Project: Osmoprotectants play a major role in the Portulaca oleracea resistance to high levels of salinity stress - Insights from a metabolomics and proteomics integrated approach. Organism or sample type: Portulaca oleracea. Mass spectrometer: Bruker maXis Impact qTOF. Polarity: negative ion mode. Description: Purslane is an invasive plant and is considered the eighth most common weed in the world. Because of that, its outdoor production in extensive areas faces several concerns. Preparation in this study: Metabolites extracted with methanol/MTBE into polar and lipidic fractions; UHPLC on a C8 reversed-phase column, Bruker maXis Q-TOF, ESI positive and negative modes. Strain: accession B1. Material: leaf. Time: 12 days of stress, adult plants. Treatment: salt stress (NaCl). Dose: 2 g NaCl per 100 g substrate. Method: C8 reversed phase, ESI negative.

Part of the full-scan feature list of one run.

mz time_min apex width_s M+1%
603.2 1.96 7.8e2 8 -
89.0 1.98 5.5e2 2 -
337.1 2.39 9.2e2 5 -
97.0 2.44 5.4e2 5 -
405.0 2.52 4.6e3 10 -
147.0 2.52 8.8e2 6 -
437.0 2.54 1.1e3 10 -
131.0 2.55 2.0e3 7 -
406.0 2.55 7.4e2 8 -
87.0 2.56 1.0e4 6 -
383.0 2.56 1.3e3 9 -
191.0 2.56 1.4e5 8 -
436.0 2.56 4.2e3 8 -
193.0 2.56 1.7e3 8 -
155.0 2.56 6.5e2 5 -
101.0 2.57 9.7e2 6 -
111.0 2.57 4.9e4 7 5
129.0 2.57 6.0e3 6 -
192.0 2.58 6.9e3 8 -
85.0 2.58 5.3e3 8 -
173.0 2.58 5.2e3 8 -
421.0 2.60 1.0e3 10 -
97.0 2.65 5.8e2 4 -
152.1 2.67 1.1e3 5 -
225.0 2.75 6.0e2 4 -
203.0 2.77 9.2e3 7 -
297.1 2.83 8.8e2 7 -
97.0 2.88 6.2e2 5 -
166.1 3.63 1.4e4 10 12
113.0 3.92 7.2e2 9 -
113.0 4.10 6.0e2 12 -
113.0 4.80 8.0e2 32 -
540.1 4.87 8.6e2 3 -
113.0 4.94 6.3e2 12 -
265.1 5.09 1.2e3 3 -
513.1 5.09 1.8e3 6 -
113.0 5.31 6.3e2 10 -
645.2 5.36 1.3e3 4 -
685.2 5.37 7.7e2 3 -
113.0 5.59 6.7e2 15 -
329.1 5.61 6.9e2 3 -
471.2 5.62 9.9e2 4 -
645.2 5.68 1.0e3 4 -
113.0 5.74 6.8e2 12 -
777.2 5.77 8.1e2 3 -
309.1 5.78 1.0e3 5 -
301.1 5.83 1.2e3 5 -
401.1 5.87 7.0e2 2 -
401.1 5.88 7.0e2 2 -
113.0 5.96 8.2e2 5 -
209.0 5.98 1.1e3 5 -
301.1 5.98 2.7e3 3 -
371.1 5.98 1.1e3 5 -
331.1 6.07 6.5e2 2 -
113.0 6.08 7.3e2 11 -
434.1 6.16 1.8e3 3 -
409.0 6.23 9.8e2 3 -
113.0 6.26 7.2e2 8 -
242.1 6.27 1.2e3 4 -
200.1 6.28 1.1e3 4 -
315.1 6.35 2.3e3 4 -
293.1 6.36 1.2e3 4 -
353.1 6.36 1.8e3 2 -
218.1 6.38 1.1e3 2 -
477.2 6.39 2.0e3 3 -
291.1 6.41 7.8e2 2 -
620.2 6.44 5.0e3 3 29
331.1 6.44 1.8e3 3 -
209.0 6.45 2.0e3 3 -
329.1 6.45 1.2e3 4 -
371.1 6.46 2.6e3 5 -
153.1 6.49 3.9e3 3 -
353.1 6.49 2.3e3 3 -
293.1 6.49 1.9e3 4 -
315.1 6.52 1.4e5 1 -
351.1 6.53 4.4e3 7 -
669.2 6.53 8.6e2 3 -
353.1 6.53 1.6e3 8 -
653.2 6.54 1.9e3 5 -
361.1 6.54 1.6e3 4 -
313.1 6.54 7.0e2 4 -
631.2 6.55 5.3e4 3 26
352.1 6.55 1.0e3 5 -
315.1 6.56 2.5e5 4 11
135.0 6.56 6.5e2 2 -
329.1 6.56 7.2e2 7 -
355.1 6.59 1.6e3 4 -
383.1 6.60 1.5e3 7 -
191.0 6.63 1.0e3 6 -
209.0 6.64 3.6e3 3 -
313.1 6.64 8.7e2 3 -
371.1 6.65 3.9e3 4 -
209.0 6.67 4.1e3 2 -
393.0 6.67 6.9e2 3 -
165.0 6.72 6.4e2 8 -
451.2 6.77 1.0e3 3 -
503.1 6.77 9.0e2 2 -
409.2 6.83 3.8e3 3 24
341.1 6.87 1.3e3 4 -
337.1 6.91 6.4e2 2 -
355.1 6.92 1.7e3 5 -
407.2 6.94 9.2e2 2 -
271.1 6.94 7.8e2 4 -
203.1 6.94 2.0e4 4 11
209.0 6.94 1.3e3 9 -
429.2 6.95 1.8e3 3 -
371.1 6.96 1.0e3 6 -
385.1 7.00 7.0e2 3 -
409.2 7.01 1.8e3 3 -
335.1 7.01 6.6e2 3 -
345.1 7.02 2.6e3 3 -
113.0 7.02 9.0e2 70 -
299.1 7.02 4.3e3 4 19
355.1 7.03 2.2e3 5 -
285.1 7.05 3.1e3 4 -
437.2 7.08 8.8e2 3 -
447.2 7.09 3.9e3 3 25
339.1 7.12 7.5e2 3 -
337.1 7.15 7.7e2 4 -
355.1 7.20 9.1e2 2 -
191.0 7.20 2.1e3 8 -
355.1 7.25 7.1e3 7 17
209.0 7.27 2.6e3 5 -
377.0 7.28 9.2e2 4 -
341.1 7.35 9.3e2 6 -
357.1 7.37 1.6e3 4 -
439.2 7.39 1.3e3 4 -
415.2 7.42 9.2e3 3 21
401.2 7.43 1.0e3 4 -
447.2 7.44 9.0e2 3 -
191.1 7.44 1.1e3 3 -
353.1 7.45 1.8e3 3 -
385.1 7.49 2.7e3 7 25
191.0 7.50 1.5e3 6 -
355.1 7.50 2.3e3 6 -
209.0 7.50 8.8e2 6 -
416.1 7.54 1.3e3 4 -
207.1 7.55 1.7e4 4 10
399.2 7.55 2.8e3 3 -
697.2 7.55 7.7e2 2 -
348.1 7.56 1.0e4 4 18
304.1 7.56 4.5e3 4 -
387.2 7.58 6.3e3 4 22
351.1 7.58 1.3e3 5 -
395.2 7.64 8.4e2 3 -
209.0 7.66 1.4e3 7 -
356.1 7.66 8.4e2 4 -
355.1 7.68 3.6e3 5 -
433.2 7.71 5.1e3 4 23
423.1 7.71 7.9e2 2 -
355.1 7.71 1.2e4 3 17
193.1 7.73 3.1e3 4 -
165.0 7.75 2.1e3 14 -
387.2 7.75 1.0e4 6 20
391.2 7.76 1.2e3 4 -
431.2 7.77 5.3e3 4 19
385.1 7.78 6.5e2 3 -
121.0 7.79 1.4e3 13 -
341.1 7.81 1.5e3 5 -
501.6 7.84 2.1e3 4 -
502.1 7.85 1.4e3 3 -
391.2 7.86 7.8e2 3 -
502.6 7.86 6.7e2 3 -
385.1 7.87 6.0e2 4 -
431.2 7.90 3.2e3 4 -
305.1 7.90 1.0e3 3 -
432.2 7.91 6.7e2 4 -
389.2 7.93 1.2e3 5 -
355.1 7.93 8.2e2 3 -
433.2 7.93 6.8e2 3 -
415.2 7.99 3.3e3 4 25
351.1 8.00 6.9e3 4 16
307.1 8.02 2.0e3 4 -
365.1 8.02 8.1e2 4 -
420.6 8.02 7.1e2 3 -
433.2 8.04 4.8e3 4 18
387.2 8.07 6.0e3 4 21
431.2 8.07 1.6e3 5 -
361.1 8.08 1.4e3 5 -
373.1 8.11 1.1e3 5 -
494.1 8.11 2.6e3 4 -
493.6 8.12 5.4e3 4 22
391.1 8.12 1.5e3 5 -
988.3 8.12 6.9e2 2 -
504.6 8.14 7.2e2 2 -
363.1 8.14 8.0e2 3 -
509.1 8.16 2.0e3 3 -
508.6 8.17 2.7e3 4 -
431.2 8.20 7.4e2 5 -
415.2 8.25 2.3e3 4 27
439.2 8.26 8.7e2 3 -
591.2 8.29 1.1e3 8 -
371.1 8.30 1.1e3 4 -
411.2 8.33 7.9e2 3 -
856.2 8.36 1.5e3 3 37
431.2 8.38 3.5e3 5 -
421.2 8.38 7.9e2 4 -
365.1 8.40 6.7e3 4 16
432.2 8.40 1.0e3 4 -
377.2 8.41 1.9e3 4 -
